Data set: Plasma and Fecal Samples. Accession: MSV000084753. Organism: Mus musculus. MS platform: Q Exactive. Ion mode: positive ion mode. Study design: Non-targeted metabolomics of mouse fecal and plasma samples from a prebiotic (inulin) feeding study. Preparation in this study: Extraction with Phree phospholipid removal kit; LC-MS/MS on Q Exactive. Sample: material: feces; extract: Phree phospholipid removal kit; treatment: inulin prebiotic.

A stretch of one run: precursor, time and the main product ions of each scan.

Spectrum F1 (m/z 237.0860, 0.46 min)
> [237.0854,732]
> [227.0090,28]
> [219.0772,55]
> [191.0819,40]
> [146.0603,999]
> [140.0319,41]
> [130.0500,23]
> [113.0217,23]
> [108.0450,32]

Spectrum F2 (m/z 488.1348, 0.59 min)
> [265.0855,999]
> [247.0747,50]
> [219.0801,367]
> [217.0822,58]
> [171.0766,554]
> [154.0499,53]
> [150.0586,465]
> [144.0656,42]
> [133.0321,173]
> [104.0534,312]

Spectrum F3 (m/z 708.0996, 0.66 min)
> [485.0510,212]
> [425.0299,909]
> [401.0299,123]
> [383.0191,999]
> [381.0410,114]
> [365.0081,276]
> [280.0135,336]
> [262.0024,264]
> [238.0023,323]
> [219.9920,194]

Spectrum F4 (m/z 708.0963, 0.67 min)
> [485.0516,201]
> [425.0298,925]
> [401.0302,125]
> [383.0190,999]
> [381.0408,115]
> [365.0081,247]
> [280.0129,332]
> [262.0027,319]
> [238.0024,286]
> [219.9920,222]

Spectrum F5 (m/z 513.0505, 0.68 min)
> [513.0511,39]
> [350.0237,75]
> [308.0122,240]
> [290.0011,146]
> [288.0060,28]
> [268.0196,586]
> [246.0372,52]
> [237.0852,24]
> [229.9804,297]
> [207.9985,999]

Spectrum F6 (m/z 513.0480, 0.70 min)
> [513.0477,28]
> [350.0219,73]
> [308.0119,280]
> [290.0016,165]
> [268.0195,584]
> [246.0363,37]
> [237.0851,21]
> [229.9803,286]
> [207.9984,999]
> [206.0197,25]

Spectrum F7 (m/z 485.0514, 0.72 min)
> [425.0298,353]
> [401.0303,85]
> [383.0192,999]
> [381.0398,101]
> [365.0086,233]
> [298.0235,85]
> [280.0130,359]
> [262.0027,307]
> [238.0026,527]
> [219.9920,365]

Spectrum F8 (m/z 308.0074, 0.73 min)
> [298.0238,112]
> [280.0129,85]
> [262.0017,39]
> [256.0128,96]
> [238.0025,999]
> [237.0849,121]
> [219.9919,553]
> [211.0696,33]
> [137.1073,39]
> [98.9759,31]

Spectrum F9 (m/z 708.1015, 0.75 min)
> [485.0507,193]
> [425.0296,915]
> [401.0296,122]
> [383.0191,999]
> [381.0395,108]
> [365.0082,232]
> [280.0131,353]
> [262.0025,310]
> [238.0024,285]
> [219.9917,186]

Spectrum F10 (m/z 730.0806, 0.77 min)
> [507.0340,572]
> [465.0227,58]
> [447.0130,130]
> [405.0040,60]
> [362.0154,112]
> [344.0057,639]
> [301.9951,999]
> [283.9845,735]
> [259.9849,139]
> [186.0167,106]

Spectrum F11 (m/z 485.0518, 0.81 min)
> [425.0296,344]
> [401.0299,98]
> [383.0192,999]
> [381.0396,112]
> [365.0082,221]
> [280.0132,339]
> [262.0025,325]
> [238.0025,501]
> [219.9919,363]
> [98.9759,102]

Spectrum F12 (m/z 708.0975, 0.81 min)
> [485.0507,211]
> [443.0407,126]
> [425.0297,932]
> [383.0191,999]
> [381.0398,118]
> [365.0082,239]
> [280.0132,328]
> [262.0024,308]
> [238.0025,274]
> [219.9919,204]

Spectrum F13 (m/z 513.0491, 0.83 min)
> [513.0526,32]
> [350.0226,91]
> [308.0121,308]
> [290.0018,160]
> [268.0196,666]
> [246.0369,35]
> [229.9804,308]
> [207.9984,999]

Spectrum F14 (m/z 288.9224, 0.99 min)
> [271.1648,27]
> [220.9347,362]
> [130.1064,22]
> [130.0865,27]
> [127.0399,23]
> [116.0709,35]
> [105.0705,27]
> [90.9773,999]
> [85.0291,21]
> [84.0816,75]

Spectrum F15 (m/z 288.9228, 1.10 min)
> [271.1662,49]
> [225.1600,45]
> [220.9349,319]
> [144.1022,43]
> [130.0866,42]
> [128.0709,32]
> [112.0762,49]
> [105.0705,39]
> [90.9773,999]
> [84.0815,70]

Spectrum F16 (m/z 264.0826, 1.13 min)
> [264.0818,999]
> [246.0953,22]
> [246.0712,350]
> [222.0074,29]
> [216.0607,205]
> [203.9971,42]
> [202.0860,27]
> [190.0085,88]
> [162.0139,40]
> [134.0191,429]

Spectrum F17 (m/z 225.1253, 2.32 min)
> [225.1250,200]
> [207.1131,999]
> [161.1075,419]

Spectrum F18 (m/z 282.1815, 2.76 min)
> [282.1795,736]
> [264.1254,110]
> [259.0258,71]
> [241.0172,69]
> [238.1915,999]
> [238.0657,115]
> [205.1338,166]
> [114.0918,500]
> [84.0814,180]
> [82.0658,653]

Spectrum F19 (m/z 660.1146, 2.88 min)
> [453.0613,999]
> [307.7729,51]
> [282.0284,553]
> [264.0179,637]
> [263.2708,56]
> [242.0890,54]
> [238.0403,81]

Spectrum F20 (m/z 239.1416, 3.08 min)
> [239.1393,206]
> [221.1288,999]
> [221.0836,27]
> [193.0616,20]
> [175.1233,361]
> [113.0716,35]
> [107.0609,78]

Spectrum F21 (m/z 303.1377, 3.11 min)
> [303.1378,934]
> [285.1237,999]
> [267.1130,58]
> [257.0924,237]
> [225.1025,62]
> [207.0918,66]
> [195.0919,495]
> [162.0551,83]
> [144.1021,74]
> [95.0610,138]

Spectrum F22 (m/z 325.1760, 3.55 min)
> [325.1736,775]
> [281.1497,101]
> [279.1707,28]
> [212.0535,34]
> [150.0552,999]
> [122.0602,27]
> [116.0711,30]
> [110.0605,154]
> [86.0971,44]
> [84.0815,45]

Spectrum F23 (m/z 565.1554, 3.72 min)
> [511.1235,607]
> [433.0916,470]
> [427.1022,659]
> [409.0917,871]
> [391.0818,765]
> [379.0809,999]
> [349.0704,712]
> [337.0710,546]
> [325.0705,654]
> [295.0604,573]

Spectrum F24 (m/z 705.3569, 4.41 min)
> [705.3599,270]
> [617.2466,98]
> [439.1870,591]
> [422.1594,188]
> [323.0919,999]
> [291.0660,124]
> [256.0605,157]
> [250.1441,111]
> [201.0548,180]
> [137.0601,157]

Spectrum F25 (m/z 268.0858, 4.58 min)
> [268.0889,33]
> [263.0805,418]
> [245.0699,999]
> [227.0592,464]
> [222.1241,110]
> [209.0488,84]
> [193.0847,36]
> [189.0434,40]
> [171.0333,67]
> [166.0610,34]

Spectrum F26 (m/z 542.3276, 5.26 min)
> [542.3309,69]
> [498.3368,999]
> [480.3264,36]
> [421.2525,92]
> [321.1642,39]
> [186.1064,103]
> [185.0985,805]
> [145.0433,93]
> [127.0328,318]
> [126.0250,60]

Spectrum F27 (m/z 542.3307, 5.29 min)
> [542.3339,148]
> [498.3364,999]
> [421.2517,120]
> [186.1058,121]
> [185.0985,714]
> [184.0902,34]
> [145.0434,132]
> [127.0328,334]
> [126.0247,41]
> [116.0712,50]

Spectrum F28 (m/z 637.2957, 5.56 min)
> [637.2983,999]
> [512.2139,985]
> [468.2240,382]
> [389.1451,346]
> [388.1375,319]
> [345.1553,560]
> [344.1476,175]
> [343.1395,174]
> [224.0661,697]
> [212.0660,273]

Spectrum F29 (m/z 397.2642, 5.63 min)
> [397.2625,999]
> [379.2476,55]
> [379.1121,38]
> [310.0907,165]
> [309.0874,32]
> [282.0958,103]
> [281.0920,30]
> [267.1206,46]
> [264.0852,218]
> [263.0822,60]

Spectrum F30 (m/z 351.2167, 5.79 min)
> [351.2150,999]
> [333.2058,333]
> [315.1956,200]
> [303.1956,404]
> [297.1850,50]
> [287.2009,112]
> [269.1900,257]
> [257.1902,187]
> [251.1797,82]
> [239.1793,55]

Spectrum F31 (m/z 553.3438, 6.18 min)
> [553.3469,215]
> [438.2756,249]
> [410.2797,41]
> [325.1914,435]
> [297.1964,999]
> [254.1544,43]
> [212.1072,60]
> [184.1123,518]
> [177.0549,96]
> [116.0710,35]

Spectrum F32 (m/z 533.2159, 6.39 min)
> [533.2163,219]
> [417.2381,27]
> [413.2666,134]
> [142.9388,999]
> [86.0971,37]

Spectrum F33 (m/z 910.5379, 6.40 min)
> [426.3216,42]
> [408.3113,156]
> [405.2636,64]
> [391.2849,56]
> [387.2531,78]
> [373.2740,863]
> [369.2397,45]
> [355.2633,999]
> [351.2327,46]
> [337.2532,42]

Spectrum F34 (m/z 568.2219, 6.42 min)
> [545.2095,210]
> [527.3293,43]
> [527.1993,999]
> [509.1879,166]
> [491.1792,73]
> [488.3094,44]
> [447.2424,339]
> [429.2316,391]
> [411.2209,556]
> [393.2108,233]

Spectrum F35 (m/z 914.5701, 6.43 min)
> [426.3221,36]
> [408.3112,116]
> [391.2839,56]
> [373.2741,897]
> [355.2635,999]
> [337.2531,47]
> [319.2429,32]
> [313.2167,29]
> [245.1539,22]
> [213.1640,31]

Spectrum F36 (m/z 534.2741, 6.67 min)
> [511.2598,43]
> [488.2696,25]
> [465.2529,342]
> [447.2423,306]
> [429.2321,97]
> [411.2210,61]
> [362.2329,999]
> [344.2222,231]
> [326.2120,53]
> [86.0971,29]

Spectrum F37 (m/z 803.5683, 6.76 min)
> [395.1775,37]
> [373.2747,73]
> [359.2589,305]
> [355.2646,111]
> [341.2478,999]
> [323.2366,130]
> [213.1282,40]
> [161.1331,36]
> [159.1169,43]
> [81.0705,39]

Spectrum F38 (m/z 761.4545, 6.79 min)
> [429.2611,23]
> [355.2450,523]
> [355.1881,999]
> [337.1776,451]

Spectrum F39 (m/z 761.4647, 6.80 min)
> [429.2606,55]
> [355.2452,730]
> [355.1882,999]
> [337.1777,458]

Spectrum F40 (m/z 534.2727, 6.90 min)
> [511.2589,154]
> [493.2473,135]
> [488.2693,66]
> [483.2621,68]
> [465.2530,999]
> [447.2420,482]
> [429.2317,192]
> [411.2209,85]
> [355.2637,71]
> [222.1492,83]

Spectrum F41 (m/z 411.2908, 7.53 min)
> [411.2942,999]
> [393.2792,483]
> [251.1798,138]
> [235.1484,263]
> [209.1331,110]
> [195.1176,114]
> [145.1013,143]
> [107.0861,99]
> [97.1018,156]
> [95.0861,112]

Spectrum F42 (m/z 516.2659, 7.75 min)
> [498.3292,281]
> [493.2475,212]
> [475.2320,64]
> [465.2533,999]
> [447.2422,901]
> [429.2312,121]
> [228.1378,93]
> [226.1232,123]
> [172.0756,65]
> [81.0704,60]

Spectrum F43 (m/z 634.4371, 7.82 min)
> [634.4343,292]
> [462.3222,999]
> [444.3116,315]
> [426.3014,55]

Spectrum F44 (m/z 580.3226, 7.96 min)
> [482.3303,60]
> [373.2733,47]
> [355.2635,185]
> [352.1745,74]
> [324.1790,194]
> [323.1761,123]
> [208.0608,620]
> [190.0502,369]
> [162.0552,999]
> [159.1171,57]

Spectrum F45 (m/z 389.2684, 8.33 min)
> [389.2670,695]
> [371.2584,931]
> [353.2480,929]
> [335.2374,508]
> [325.2530,999]
> [307.2427,182]
> [211.1487,170]
> [149.0966,196]
> [147.1171,578]
> [145.1017,270]

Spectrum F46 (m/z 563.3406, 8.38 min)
> [563.3411,999]
> [545.3406,8]
> [471.2935,184]
> [391.3046,13]
> [356.2680,14]
> [277.0897,272]
> [259.0807,9]
> [208.0607,12]
> [162.0551,19]
> [115.0369,12]

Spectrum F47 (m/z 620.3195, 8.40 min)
> [620.3200,928]
> [413.2665,273]
> [230.0426,999]

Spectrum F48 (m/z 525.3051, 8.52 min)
> [484.3496,124]
> [297.1600,410]
> [269.1650,682]
> [229.1552,45]
> [184.0760,999]
> [116.0710,70]
> [86.0970,35]

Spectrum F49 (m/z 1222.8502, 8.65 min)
> [830.5602,114]
> [829.5571,55]
> [438.2677,489]
> [437.2643,999]

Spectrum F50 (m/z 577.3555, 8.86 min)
> [577.3564,999]
> [559.3234,8]
> [541.3136,7]
> [485.3089,176]
> [277.0897,257]
> [124.0065,6]
> [121.1020,5]
> [115.0375,11]
> [107.0866,5]
> [84.0817,7]

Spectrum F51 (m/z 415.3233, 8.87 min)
> [415.3251,509]
> [397.3094,999]
> [255.2111,446]
> [213.1641,233]
> [161.1329,235]
> [135.1167,233]
> [119.0859,277]
> [107.0861,222]
> [95.0862,299]
> [81.0706,257]

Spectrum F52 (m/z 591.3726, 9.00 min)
> [591.3731,999]
> [499.3255,17]
> [476.2918,13]
> [363.2072,57]
> [335.2121,101]
> [277.0898,498]
> [222.1280,82]
> [188.1437,51]
> [116.0712,15]
> [86.0971,14]

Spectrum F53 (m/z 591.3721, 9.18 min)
> [591.3727,999]
> [499.3246,169]
> [277.0897,250]
> [259.0787,5]
> [115.0370,12]

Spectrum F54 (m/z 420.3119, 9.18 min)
> [420.3151,999]
> [376.3212,68]
> [374.3059,343]
> [357.2824,51]
> [193.0500,119]
> [164.0703,85]
> [161.0600,138]
> [149.0602,78]
> [140.0345,196]
> [123.0451,52]

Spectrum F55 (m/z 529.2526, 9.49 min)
> [529.2512,387]
> [437.2045,999]
> [313.2748,26]
> [216.9856,24]
> [214.9897,31]
> [198.9746,792]
> [124.9380,27]

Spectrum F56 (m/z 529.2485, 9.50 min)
> [529.2519,361]
> [437.2046,999]
> [313.2738,23]
> [216.9856,20]
> [198.9747,750]
> [124.9378,32]

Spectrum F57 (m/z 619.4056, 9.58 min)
> [619.4051,999]
> [601.4125,10]
> [527.3560,145]
> [457.3510,20]
> [428.2880,9]
> [341.1938,27]
> [277.0898,250]
> [214.0482,12]
> [115.0369,16]
> [95.0862,11]

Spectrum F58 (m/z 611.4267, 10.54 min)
> [611.4292,250]
> [390.1915,407]
> [334.1286,952]
> [316.1182,254]
> [306.1336,202]
> [290.1387,244]
> [288.1232,469]
> [244.1333,919]
> [242.1177,575]
> [181.0497,999]

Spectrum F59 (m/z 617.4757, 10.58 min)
> [617.4769,657]
> [321.2402,589]
> [319.2246,999]

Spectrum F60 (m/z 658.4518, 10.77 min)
> [391.2117,873]
> [363.2165,418]
> [317.1385,935]
> [307.0812,433]
> [289.1434,999]
> [263.0915,393]
> [261.0758,514]
> [233.0809,582]
> [215.0704,980]
> [187.0755,508]

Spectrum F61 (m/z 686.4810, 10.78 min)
> [391.2119,999]
> [363.2171,432]
> [335.1491,258]
> [317.1387,706]
> [307.0815,303]
> [289.1436,819]
> [261.0762,307]
> [233.0810,295]
> [215.0706,614]
> [187.0756,284]

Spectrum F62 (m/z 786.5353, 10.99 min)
> [445.2221,563]
> [435.1651,438]
> [389.1595,605]
> [379.1025,573]
> [371.1490,278]
> [351.1075,375]
> [333.0969,999]
> [315.0863,775]
> [287.0914,422]
> [269.0808,474]
